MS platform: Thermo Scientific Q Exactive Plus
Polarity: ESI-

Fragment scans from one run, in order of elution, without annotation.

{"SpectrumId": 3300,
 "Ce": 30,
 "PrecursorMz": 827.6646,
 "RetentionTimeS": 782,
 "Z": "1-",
 "peakList": [[391.2853, 100], [392.2887, 15], [409.2958, 11], [435.3107, 2], [827.6633, 3]]}

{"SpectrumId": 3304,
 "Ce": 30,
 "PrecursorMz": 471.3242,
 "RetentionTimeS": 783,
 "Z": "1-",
 "peakList": [[78.0113, 36], [185.9449, 49], [255.7266, 43], [391.2990, 47], [471.3262, 100]]}

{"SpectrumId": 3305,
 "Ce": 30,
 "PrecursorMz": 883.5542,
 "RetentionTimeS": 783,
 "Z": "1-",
 "peakList": [[67.8935, 40], [67.8976, 33], [391.2859, 20], [445.2053, 19], [463.2154, 100], [464.2194, 18], [491.2117, 17], [772.5490, 14], [837.2223, 12], [883.5583, 65]]}

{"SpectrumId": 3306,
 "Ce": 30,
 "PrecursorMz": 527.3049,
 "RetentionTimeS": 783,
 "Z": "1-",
 "peakList": [[67.9660, 12], [79.9574, 26], [112.9855, 8], [149.0608, 10], [229.0178, 18], [391.2860, 21], [392.2864, 3], [459.2726, 32], [460.2769, 4], [527.3063, 100]]}

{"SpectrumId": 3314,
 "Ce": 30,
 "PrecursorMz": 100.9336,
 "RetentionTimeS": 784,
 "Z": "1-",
 "peakList": [[58.2795, 10], [67.8559, 100], [80.7243, 11], [97.4369, 34]]}

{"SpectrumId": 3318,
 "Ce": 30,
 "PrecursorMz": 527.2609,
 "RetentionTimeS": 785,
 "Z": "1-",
 "peakList": [[51.0324, 6], [79.9574, 20], [112.9856, 33], [149.0619, 9], [229.0180, 19], [391.2858, 59], [409.2970, 4], [459.2730, 100], [460.2762, 9], [481.1815, 4]]}

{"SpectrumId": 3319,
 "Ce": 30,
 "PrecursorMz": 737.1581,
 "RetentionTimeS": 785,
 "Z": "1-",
 "peakList": [[62.9190, 18], [134.9949, 19], [220.1457, 19], [227.8519, 22], [291.2102, 20], [664.4016, 21], [697.1461, 30], [737.1539, 100]]}

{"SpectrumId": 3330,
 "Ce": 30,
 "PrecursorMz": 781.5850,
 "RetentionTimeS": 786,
 "peakList": [[389.2697, 23], [390.2731, 5], [391.2851, 100], [392.2886, 12], [407.2798, 2], [781.5846, 3]]}

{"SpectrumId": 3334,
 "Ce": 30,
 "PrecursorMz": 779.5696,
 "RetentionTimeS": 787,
 "peakList": [[389.2697, 100], [390.2727, 13], [407.2794, 10], [779.5689, 9]]}

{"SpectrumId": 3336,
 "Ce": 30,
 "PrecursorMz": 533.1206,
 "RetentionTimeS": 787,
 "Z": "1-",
 "peakList": [[68.0747, 100], [77.0960, 13], [263.0300, 19], [340.2600, 13], [387.0819, 16], [407.0908, 52], [423.4150, 16], [533.1256, 27]]}

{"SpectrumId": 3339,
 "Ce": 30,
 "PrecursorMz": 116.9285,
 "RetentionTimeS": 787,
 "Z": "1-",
 "peakList": [[60.9217, 28], [68.2033, 88], [68.2073, 92], [97.4385, 100], [99.3255, 28], [106.0056, 26]]}

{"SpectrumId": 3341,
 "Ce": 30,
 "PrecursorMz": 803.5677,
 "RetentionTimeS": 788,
 "peakList": [[61.9883, 13], [220.1588, 6], [303.9266, 7], [313.7516, 7], [389.2698, 33], [391.2844, 31], [411.2533, 7], [531.6611, 7], [601.5973, 8], [803.5671, 100]]}
